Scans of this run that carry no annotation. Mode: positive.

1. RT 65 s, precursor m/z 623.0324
mz,intensity
540.0063,100
623.0304,86
477.9887,39
558.0172,31
393.9714,23
475.9924,23
455.9878,18
413.9756,15
415.9722,14
331.9521,12
541.0071,12
351.9609,9
289.9441,7
457.9801,7
478.9846,5
373.9627,5
353.9573,5
329.9555,5
290.9276,5
559.0211,4
269.9348,4
395.9641,4

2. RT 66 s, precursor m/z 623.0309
mz,intensity
540.0056,100
623.0302,89
477.9889,38
558.0176,33
475.9924,23
393.9698,21
455.9858,19
413.9768,16
415.9726,14
331.9519,13
541.0060,12
351.9592,9
289.9433,7
457.9841,7
353.9559,5
373.9615,5
478.9863,5
329.9590,4
287.9488,4

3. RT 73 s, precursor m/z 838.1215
mz,intensity
622.0298,100
144.0844,48
217.0966,37
623.0337,21
621.8992,13
218.0934,7
214.0413,7
145.0884,7
314.0807,6
217.0514,6
144.0330,6
172.1416,6
188.0665,6
622.9913,6
305.0839,5
299.0754,5

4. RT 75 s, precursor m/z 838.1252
mz,intensity
622.0279,100
217.0965,32
623.0427,22
144.0787,21
622.9987,13
145.0853,10
218.0896,5
624.0316,4

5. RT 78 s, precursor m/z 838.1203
mz,intensity
622.0275,100
217.0982,38
144.0818,32
623.0406,18
621.9185,7
218.0982,6
540.0031,5
144.0459,4

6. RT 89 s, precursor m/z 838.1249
mz,intensity
622.0325,100
217.0951,35
144.0793,31
623.0311,18
621.9104,7
218.0856,4

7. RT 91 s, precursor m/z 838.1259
mz,intensity
622.0287,100
144.0824,36
217.0952,28
623.0325,11
145.0886,5

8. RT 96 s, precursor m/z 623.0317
mz,intensity
540.0052,100
623.0315,95
477.9879,40
558.0162,34
393.9703,24
475.9938,23
455.9881,22
415.9713,15
413.9768,14
331.9522,14
541.0093,12
351.9622,8
289.9427,8
457.9854,7
395.9660,6
291.9368,6
353.9550,6
329.9600,5
373.9680,5
333.9512,5
478.9921,5
269.9373,5
559.0223,5
287.9467,4

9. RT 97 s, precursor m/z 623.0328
mz,intensity
540.0058,100
623.0320,87
477.9881,37
558.0184,30
475.9957,26
393.9706,22
455.9875,19
413.9760,14
331.9540,12
415.9697,12
541.0076,11
351.9604,8
457.9840,7
289.9411,7
287.9487,6
353.9555,5
269.9364,5
395.9663,5
478.9869,5
373.9696,4
333.9497,4
290.9311,4
329.9579,4

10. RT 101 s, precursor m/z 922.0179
mz,intensity
922.0210,100
622.0266,3
343.2214,3
493.6909,3

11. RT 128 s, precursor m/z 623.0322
mz,intensity
540.0052,100
623.0307,83
477.9875,38
558.0164,31
475.9931,22
393.9706,21
455.9862,18
413.9776,15
415.9720,14
541.0094,12
331.9510,11
351.9616,9
457.9832,8
289.9426,7
287.9473,5
333.9486,5
125.9934,5
478.9863,5
269.9362,5
329.9583,4
395.9662,4
290.9307,4
291.9387,4

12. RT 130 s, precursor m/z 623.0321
mz,intensity
540.0055,100
623.0312,90
477.9883,39
558.0168,33
393.9706,26
475.9933,20
455.9871,17
415.9716,17
413.9771,15
541.0092,12
331.9541,11
351.9573,9
289.9407,7
457.9795,6
287.9471,6
373.9657,5
291.9414,5
478.9887,5
416.9597,5
353.9555,4
290.9289,4
352.9462,4
329.9586,4

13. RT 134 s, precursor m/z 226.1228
mz,intensity
226.1226,100
198.0927,12
171.0859,8
183.0538,6
138.0589,5
164.0672,5
197.9990,5
113.9698,5

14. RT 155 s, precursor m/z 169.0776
mz,intensity
169.0760,100
115.0557,12
142.0669,6
167.0558,2
141.0656,1
116.0567,1
117.0583,1
143.0697,1

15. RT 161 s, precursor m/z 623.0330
mz,intensity
540.0075,100
623.0319,89
477.9898,40
558.0187,34
475.9940,24
455.9872,20
393.9707,19
413.9770,16
415.9748,15
541.0141,13
331.9541,11
351.9601,7
457.9833,7
289.9423,7
478.9878,6
290.9268,5
395.9686,4
353.9579,4
291.9389,4
287.9493,4
352.9441,4
329.9554,4
125.9923,4
559.0191,4

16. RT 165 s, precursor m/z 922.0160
mz,intensity
922.0092,100
301.0778,22
790.0120,7
221.1271,4
302.0832,4
303.0687,3
733.7327,3
725.6267,3
635.1835,3
301.1483,3
622.0666,3
677.2610,3
521.2773,3

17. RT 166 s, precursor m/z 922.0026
mz,intensity
301.0757,100
789.9749,14
160.0860,12
302.0457,12
209.1403,12
215.0536,11
476.1070,11
445.0076,11

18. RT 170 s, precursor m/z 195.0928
mz,intensity
195.0917,100
135.0462,24
107.0516,15
169.0917,5
117.0411,5
150.0814,5
179.1153,4
121.0742,4
123.0942,4

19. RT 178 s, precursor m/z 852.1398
mz,intensity
144.0819,100
231.1119,41
622.0284,16
145.0811,16
232.1159,8

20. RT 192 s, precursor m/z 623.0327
mz,intensity
540.0065,100
623.0320,93
477.9899,39
558.0164,36
475.9951,24
393.9696,23
455.9883,20
413.9768,15
415.9709,14
331.9535,12
541.0106,11
351.9596,10
457.9824,7
289.9442,7
287.9481,6
478.9841,6
291.9396,5
353.9608,5
559.0179,4
125.9915,4
269.9359,4
204.9749,4
290.9262,4

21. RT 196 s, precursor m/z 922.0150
mz,intensity
922.0199,100
341.1442,5
245.1116,5
301.1241,5
901.2059,5
306.1183,4
871.1274,4
882.2814,4
156.0685,4
430.1074,4

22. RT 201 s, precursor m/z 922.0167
mz,intensity
922.0184,100
297.1631,4
565.0513,4
791.9882,4
456.1307,4
346.1803,4
387.1609,4
184.0753,4

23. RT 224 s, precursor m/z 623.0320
mz,intensity
540.0057,100
623.0333,95
477.9902,38
558.0174,36
393.9701,26
475.9916,24
455.9869,21
415.9721,16
413.9781,15
331.9530,12
541.0091,12
351.9578,8
289.9433,7
457.9834,7
291.9409,6
353.9562,5
478.9905,5
269.9389,5
287.9474,5
373.9686,5
204.9742,5
559.0261,4
395.9650,4
333.9496,4

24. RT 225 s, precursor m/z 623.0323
mz,intensity
540.0051,100
623.0320,86
477.9896,42
558.0186,31
475.9933,22
393.9711,21
455.9873,19
331.9512,15
413.9759,14
415.9720,13
541.0104,12
351.9607,9
289.9414,7
478.9830,7
457.9887,6
353.9533,6
269.9357,6
125.9929,6
373.9702,5
395.9655,5
311.9456,5
333.9500,4
287.9511,4
559.0235,4
352.9471,4

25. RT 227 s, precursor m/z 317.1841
mz,intensity
284.0486,100
285.0490,14
160.0515,10
286.0500,7
125.0070,6
132.0802,5

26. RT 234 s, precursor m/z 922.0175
mz,intensity
922.0168,100
655.9763,5
619.2003,5
187.0685,5
404.1868,5
602.2380,5

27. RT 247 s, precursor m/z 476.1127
mz,intensity
268.0530,100
300.0783,92
301.0802,15
269.0549,13
302.0744,5

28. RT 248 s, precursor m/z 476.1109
mz,intensity
268.0530,100
300.0780,91
269.0574,17
301.0821,14
270.0520,5

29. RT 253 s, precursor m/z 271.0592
mz,intensity
271.0561,100
215.0707,22
153.0177,17
243.0602,14
149.0222,13
244.0581,7
154.0235,5
105.0366,5
253.0538,4
242.0598,4
174.1435,4
141.0629,4
169.0677,4
182.0932,4
187.0324,4
185.0664,3
150.0386,3
151.0540,3
148.8239,3
167.0536,3
183.0947,3
105.0740,3
254.0613,3
198.1245,3

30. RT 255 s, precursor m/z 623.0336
mz,intensity
540.0067,100
623.0323,87
477.9875,43
558.0167,36
475.9943,26
393.9705,24
455.9876,22
413.9749,18
415.9738,14
331.9550,14
541.0083,12
351.9596,8
289.9427,8
457.9856,7
291.9407,6
353.9544,5
125.9926,5
329.9565,5
290.9289,5
333.9530,5
287.9472,5
478.9835,5
352.9387,4
373.9667,4

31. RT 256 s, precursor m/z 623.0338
mz,intensity
540.0060,100
623.0321,94
477.9890,38
558.0157,35
393.9687,25
475.9941,22
455.9857,20
415.9738,16
413.9748,14
331.9536,14
541.0111,13
351.9568,10
457.9824,8
289.9414,7
353.9530,6
290.9282,5
395.9649,5
333.9525,5
287.9458,5
373.9637,5
559.0219,5
478.9892,4
352.9435,4
204.9735,4

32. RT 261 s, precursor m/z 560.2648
mz,intensity
560.2601,100
148.0065,5
250.1170,5
161.1328,4
504.3196,4
253.1986,4
199.1531,4
271.2091,3
126.0237,3
500.2133,3
145.1078,3
518.2243,3
181.0867,3
504.2706,3
97.0979,3
187.1509,3
255.2139,3
211.1428,3
214.1603,3
524.2218,3
198.1457,2
297.1119,2
271.1836,2
537.2352,2
236.0957,2
379.2961,2
254.1889,2
397.3031,2

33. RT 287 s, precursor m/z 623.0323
mz,intensity
623.0326,100
540.0058,99
477.9891,39
558.0175,36
393.9697,24
475.9923,24
455.9868,21
413.9771,15
415.9724,14
331.9524,13
541.0096,11
351.9598,9
289.9429,7
457.9811,6
353.9532,6
478.9874,5
373.9656,5
559.0217,5
395.9663,5
290.9284,5
287.9475,4
333.9503,4
125.9926,4
269.9352,4
329.9606,4

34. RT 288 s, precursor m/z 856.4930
mz,intensity
504.3130,100
505.3162,39
522.3262,38
542.2623,24
580.3275,23
379.2964,13
562.3152,13
506.3116,12
250.1078,12
543.2639,9
540.3331,9
581.3309,8
560.2754,7
544.2947,7
523.3233,7
558.3549,6
380.3048,6
504.2056,5
255.2070,5
524.3310,4
526.2864,4

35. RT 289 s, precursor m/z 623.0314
mz,intensity
623.0314,100
540.0055,99
477.9889,42
558.0178,36
393.9690,24
475.9945,24
455.9871,21
413.9769,15
415.9720,15
331.9512,12
541.0097,12
457.9837,8
289.9456,8
351.9595,8
353.9536,5
478.9865,5
291.9373,4
269.9388,4
395.9618,4
333.9489,4
373.9660,4
329.9578,4

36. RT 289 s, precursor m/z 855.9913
mz,intensity
504.3129,100
505.3165,38
522.3254,32
580.3266,28
542.2587,17
379.2942,10
540.3310,9
523.3348,9
562.3198,9
506.3112,9
544.3024,8
543.2584,7
250.1127,7
581.3329,6
560.2702,5
255.2066,4
558.3370,4

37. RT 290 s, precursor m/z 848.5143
mz,intensity
504.3140,100
580.3265,92
505.3157,40
522.3221,35
562.3217,31
581.3322,31
544.3098,21
526.2949,18
523.3265,15
540.3316,15
563.3158,11
582.3268,11
379.2969,10
506.3166,9
250.1098,7
545.3099,7
524.3215,5
527.2986,5
541.3372,5
581.2659,5
507.3210,5
558.3521,5
564.3124,5
253.1962,4

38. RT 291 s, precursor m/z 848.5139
mz,intensity
504.3120,100
580.3271,85
562.3116,37
505.3183,36
522.3227,34
581.3324,29
544.3097,26
563.3221,15
540.3365,14
523.3273,12
526.2950,11
582.3295,11
506.3088,11
379.2991,9
545.3140,9
558.3392,8
250.1154,7
527.3077,7
541.3331,7
580.2224,7
546.3018,5
544.2454,5
241.1969,4

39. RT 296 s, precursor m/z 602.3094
mz,intensity
602.3093,100
600.2960,13
596.2921,3
596.2673,3
599.2791,2
564.2336,2
566.2723,2
582.2514,2
584.2874,1
159.1180,1
548.2875,1
566.2401,1
567.2205,1
564.2830,1
325.2054,1
222.1586,1
219.0134,1
548.1940,1

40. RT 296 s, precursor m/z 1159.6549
mz,intensity
602.3067,100
603.3121,47
580.3289,38
1159.6479,17
581.3333,16
604.3210,12
558.3458,8
604.2788,7
600.2832,6
504.3076,6
559.3573,4
563.3321,4
582.3294,4

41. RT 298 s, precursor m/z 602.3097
mz,intensity
602.3099,100
600.2966,15
566.2999,2
566.2689,2
567.3029,2
504.2947,2
582.2746,2
596.3004,1
568.2852,1
543.2501,1
458.1906,1
581.2815,1
283.2352,1
105.0634,1
123.1233,1
133.0876,1
217.9770,1
250.1230,1
401.1056,1
169.9912,1
109.0953,1
445.5107,1
548.2828,1
191.0912,1
227.1050,1
599.3125,1

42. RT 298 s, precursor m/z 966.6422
mz,intensity
504.3132,100
505.3086,30
506.3126,21
522.3216,20
379.3003,14
558.3505,11
602.3136,11
523.3336,11
562.3249,10
502.2945,10
520.3078,10
540.3271,8
562.2770,5
250.1093,5
544.2961,5
541.3312,5
602.2733,5
227.1913,4
521.3221,4
264.1206,4

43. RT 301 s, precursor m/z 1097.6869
mz,intensity
504.3124,100
522.3180,30
505.3135,26
520.3050,15
540.3289,13
523.3214,13
502.2927,11
379.2935,9
506.3160,8
521.3110,7
503.3088,6
562.3226,6
524.3257,6
558.3560,6
538.3218,5
558.3180,5
255.2121,4
539.3246,4

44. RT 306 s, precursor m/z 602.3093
mz,intensity
602.3090,100
600.2899,23
566.2981,5
148.0004,3
255.1912,3
596.2803,3
130.9968,3
567.2438,3
165.0604,3
239.1503,3
475.2318,3
192.0952,3
316.2410,3

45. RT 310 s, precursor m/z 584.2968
mz,intensity
584.2957,100
148.0075,11
581.3294,7
527.2972,4
409.2590,4
582.3243,4
564.2731,3
546.3273,3
272.0995,2
149.9938,2
528.2969,2
557.9681,2
164.1544,2
379.1737,2
288.1310,2
526.2889,2
242.1678,2
517.3399,2
210.2171,2
562.2370,2
545.2886,1
565.2968,1
101.0688,1
286.0813,1
564.5653,1

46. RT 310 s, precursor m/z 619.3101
mz,intensity
540.0056,100
477.9908,41
558.0160,35
455.9860,22
475.9947,21
393.9684,20
596.2924,14
415.9729,14
413.9735,13
331.9489,9
541.0078,8
351.9579,8
457.9816,7
289.9436,6
560.2596,6
333.9535,6
353.9530,5
287.9487,5
578.2843,5
597.2887,4
395.9655,4
373.9666,4
291.9362,4
311.9427,4

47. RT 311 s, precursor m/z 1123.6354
mz,intensity
584.2965,100
585.3030,37
581.3290,13
580.3019,12
586.2698,11
602.3155,10
585.2557,10
586.3326,9
544.3085,8
604.2828,7
582.3320,7
561.2796,7
587.3147,7
562.3369,6
604.3492,5
526.2841,5
584.1684,5
642.2416,5
603.2523,4
1048.5715,4
596.2993,4
597.2944,4
204.0828,4
762.3360,4
564.3190,4
681.9176,4
544.0972,4

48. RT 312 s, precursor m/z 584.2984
mz,intensity
584.3007,100
582.3367,7
528.2846,7
148.0038,7
581.3339,7
527.3006,5
545.2927,5
527.2189,4
558.0170,3
150.0021,3
526.2910,3
528.2443,3
529.3046,3
546.2956,2
527.2587,2
582.2138,2
582.2794,2
227.1362,2
578.2729,2
185.0785,2
529.2574,2
451.2626,2
457.1195,2
580.3128,2
112.1125,2
245.0774,2
581.2379,2
173.1271,2

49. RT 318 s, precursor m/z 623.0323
mz,intensity
540.0071,100
623.0326,88
477.9900,41
558.0195,35
455.9862,25
475.9937,25
393.9689,25
413.9771,18
415.9730,16
351.9595,13
331.9531,13
541.0110,12
289.9431,10
457.9856,9
287.9513,7
291.9366,6
395.9693,6
353.9592,5
125.9937,5
352.9467,5
333.9481,5
269.9354,5
373.9697,5
559.0269,5
411.9829,4
290.9309,4
309.9528,4

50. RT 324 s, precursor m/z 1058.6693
mz,intensity
506.3283,100
507.3309,28
508.3356,10
524.3418,9
542.3538,4
525.3448,4

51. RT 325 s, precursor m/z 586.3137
mz,intensity
586.3127,100
584.2917,7
558.0112,2
580.3062,2
568.3091,2
583.3005,2
566.2769,1
570.2826,1
550.2845,1
567.2822,1
157.0875,1
169.9469,1
442.1826,1
584.1554,1
174.1436,1
550.2136,1
397.1883,1
549.2782,1
548.2749,1

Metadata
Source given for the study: animalia
Instrument: maXis
Preparation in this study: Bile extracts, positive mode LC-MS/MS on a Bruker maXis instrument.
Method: positive mode LC-MS/MS, maXis
Material: bile
Data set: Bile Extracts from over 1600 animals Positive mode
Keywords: Bile Acids, Animals, Bile Salts
Accession: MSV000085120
